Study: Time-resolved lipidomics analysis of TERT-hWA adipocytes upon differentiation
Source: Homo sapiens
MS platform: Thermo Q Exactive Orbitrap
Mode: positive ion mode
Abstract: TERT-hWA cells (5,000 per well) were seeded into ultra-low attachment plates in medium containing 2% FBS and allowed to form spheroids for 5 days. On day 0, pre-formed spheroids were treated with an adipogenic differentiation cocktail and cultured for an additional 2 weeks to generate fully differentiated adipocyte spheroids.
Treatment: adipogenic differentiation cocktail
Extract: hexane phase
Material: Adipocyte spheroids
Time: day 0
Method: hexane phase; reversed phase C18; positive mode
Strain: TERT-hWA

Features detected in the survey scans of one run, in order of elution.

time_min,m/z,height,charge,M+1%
4.79,340.212,3.0e4,-,-
4.83,408.311,1.8e5,1,29
4.83,415.249,1.2e5,-,-
4.83,386.327,3.6e4,-,-
4.83,372.347,3.3e4,-,-
4.83,348.239,3.2e4,-,-
4.83,331.203,3.1e4,-,-
4.83,251.201,2.7e4,-,-
4.83,524.453,2.7e4,-,-
4.83,295.152,2.5e4,-,-
4.87,558.417,1.3e5,-,-
4.87,297.185,7.9e4,-,-
4.87,312.253,4.6e4,-,-
4.87,436.367,4.5e4,-,-
4.87,316.249,3.9e4,-,-
4.87,764.500,3.8e4,-,-
4.87,344.316,3.1e4,-,-
4.87,272.945,3.0e4,-,-
4.87,328.249,2.8e4,-,-
4.87,744.583,2.7e4,-,-
4.92,371.258,1.1e5,-,-
4.92,477.299,4.8e4,-,-
4.92,334.186,2.4e4,-,-
4.96,363.253,1.6e5,1,26
4.96,479.386,4.4e4,-,-
4.96,317.886,2.9e4,-,-
4.96,302.233,2.9e4,-,-
5.01,356.280,1.1e5,-,-
5.01,392.266,3.7e4,-,-
5.01,322.295,3.0e4,-,-
5.05,906.574,4.1e4,-,-
5.05,337.235,3.9e4,-,-
5.10,431.385,1.2e5,-,-
5.10,502.345,1.0e5,-,-
5.10,493.351,6.8e4,-,-
5.10,488.395,5.2e4,-,-
5.10,385.351,4.7e4,-,-
5.10,516.427,4.6e4,-,-
5.10,700.557,4.0e4,-,-
5.10,295.227,3.4e4,-,-
5.10,955.498,3.4e4,-,-
5.14,429.406,1.5e5,1,38
5.14,465.299,7.7e4,-,-
5.14,637.469,5.6e4,-,-
5.14,304.212,4.3e4,-,-
5.14,373.070,3.6e4,-,-
5.14,265.180,2.5e4,-,-
5.19,377.269,8.1e4,-,-
5.19,927.503,6.0e4,-,-
5.19,406.352,5.3e4,-,-
5.19,484.801,5.3e4,-,-
5.19,659.482,4.0e4,2,85
5.19,656.531,3.6e4,-,-
5.19,327.382,2.7e4,-,-
5.23,474.359,1.2e5,-,-
5.23,339.287,1.2e5,-,-
5.23,355.227,1.0e5,-,-
5.23,444.324,6.1e4,-,-
5.23,365.267,5.4e4,-,-
5.23,340.394,5.3e4,-,-
5.23,399.267,4.1e4,-,-
5.23,911.528,4.0e4,-,-
5.23,364.306,3.7e4,-,-
5.28,681.495,4.3e4,-,-
5.28,612.504,3.8e4,-,-
5.28,304.176,3.5e4,-,-
5.28,294.264,2.9e4,-,-
5.32,656.227,1.3e5,1,58
5.32,379.282,5.0e4,-,-
5.32,312.230,4.6e4,-,-
5.32,357.300,4.6e4,-,-
5.32,496.827,3.7e4,-,-
5.32,251.127,3.4e4,-,-
5.32,352.233,3.3e4,-,-
5.32,337.314,2.9e4,-,-
5.37,358.854,1.6e5,-,-
5.37,571.931,4.9e4,-,-
5.37,637.971,4.5e4,-,-
5.37,702.537,4.1e4,-,-
5.37,309.204,3.7e4,-,-
5.37,375.067,3.5e4,-,-
5.41,488.374,7.9e4,-,-
5.41,593.443,6.2e4,2,63
5.41,615.456,6.1e4,2,73
5.41,399.251,5.5e4,-,-
5.41,568.479,5.0e4,-,-
5.41,286.202,4.4e4,-,-
5.46,310.311,1.5e5,-,-
5.46,416.813,8.0e4,-,-
5.46,604.791,6.3e4,-,-
5.46,752.791,4.4e4,-,-
5.46,392.315,3.3e4,-,-
5.50,413.304,1.8e5,-,-
5.50,574.374,1.1e5,-,-
5.50,328.321,9.8e4,-,-
5.50,527.404,5.6e4,-,-
5.50,524.452,5.6e4,-,-
5.50,362.327,5.0e4,-,-
5.50,390.249,3.8e4,-,-
5.50,306.192,3.5e4,-,-
5.50,285.131,3.3e4,-,-
5.50,293.288,2.8e4,-,-
5.55,571.429,6.9e4,-,-
5.55,549.417,5.7e4,2,85
5.55,444.287,4.9e4,-,-
5.55,331.203,4.5e4,-,-
5.55,554.785,3.8e4,-,-
5.55,427.246,3.6e4,-,-
5.59,375.347,5.6e4,-,-
5.59,286.274,4.3e4,-,-
5.59,336.202,3.9e4,-,-
5.59,458.473,3.6e4,-,-
5.59,709.825,3.4e4,-,-
5.59,341.157,3.2e4,-,-
5.64,378.249,1.2e5,-,-
5.64,478.353,8.4e4,-,-
5.64,819.517,8.4e4,-,-
5.64,480.426,7.7e4,-,-
5.64,798.591,6.5e4,-,-
5.64,524.395,5.6e4,-,-
5.64,378.213,3.7e4,-,-
5.68,391.264,1.5e5,1,39
5.68,436.318,1.4e5,-,-
5.68,413.244,9.4e4,-,-
5.68,473.322,7.4e4,-,-
5.68,413.295,7.4e4,-,-
5.68,871.562,7.4e4,1,81
5.68,481.255,5.9e4,-,-
5.68,261.149,5.1e4,-,-
5.68,427.847,5.0e4,-,-
5.68,449.338,4.4e4,-,-
5.68,492.885,3.4e4,-,-
5.73,436.400,1.1e5,-,-
5.73,331.226,8.4e4,-,-
5.77,402.825,7.4e4,-,-
5.77,259.206,4.7e4,-,-
5.77,258.207,4.3e4,-,-
5.77,298.311,4.3e4,-,-
5.77,474.380,3.7e4,-,-
5.77,406.244,3.7e4,-,-
5.77,378.322,3.6e4,-,-
5.77,505.391,3.3e4,-,-
5.77,651.867,3.1e4,-,-
5.77,391.108,3.1e4,-,-
5.82,851.593,1.5e5,-,-
5.82,420.369,1.4e5,-,-
5.82,301.238,1.3e5,-,-
5.82,441.336,9.0e4,-,-
5.82,294.264,5.0e4,-,-
5.82,371.101,5.0e4,-,-
5.82,327.382,4.4e4,-,-
5.82,295.227,4.2e4,-,-
5.82,251.201,3.8e4,-,-
5.82,281.165,3.7e4,-,-
5.82,514.876,3.7e4,-,-
5.82,762.821,3.1e4,-,-
5.86,567.322,1.7e5,1,33
5.86,478.411,7.0e4,-,-
5.86,480.176,6.2e4,-,-
5.86,583.296,5.6e4,-,-
5.86,536.166,5.2e4,-,-
5.86,620.776,5.0e4,-,-
5.86,507.369,4.5e4,-,-
5.86,740.765,4.3e4,-,-
5.86,486.798,4.2e4,-,-
5.86,300.278,4.1e4,-,-
5.86,349.061,3.7e4,-,-
5.86,359.859,3.2e4,-,-
5.91,401.342,1.9e5,-,-
5.91,520.364,4.9e4,-,-
5.91,276.181,3.8e4,-,-
5.91,322.295,3.6e4,-,-
5.95,1131.618,5.2e4,-,-
5.95,379.282,2.9e4,-,-
6.00,538.146,2.0e5,1,56
6.00,490.346,1.2e5,1,43
6.00,561.427,8.1e4,-,-
6.00,630.805,6.5e4,-,-
6.00,427.283,6.3e4,-,-
6.00,404.265,3.1e4,-,-
6.04,519.361,1.4e5,-,-
6.04,546.408,1.1e5,1,34
6.04,532.392,1.0e5,-,-
6.04,522.312,8.2e4,-,-
6.04,367.227,4.0e4,-,-
6.04,536.453,3.2e4,-,-
6.04,364.306,2.9e4,-,-
6.09,436.368,4.0e4,-,-
6.09,554.785,3.1e4,-,-
6.09,302.233,3.1e4,-,-
6.13,497.259,2.0e5,1,30
6.13,518.377,9.2e4,-,-
6.13,955.571,8.8e4,-,-
6.13,552.789,5.6e4,-,-
6.13,504.322,3.0e4,-,-
6.13,576.845,2.8e4,-,-
6.18,328.249,3.1e4,-,-
6.18,252.181,2.9e4,-,-
6.22,730.246,1.1e5,1,62
6.22,364.358,8.9e4,-,-
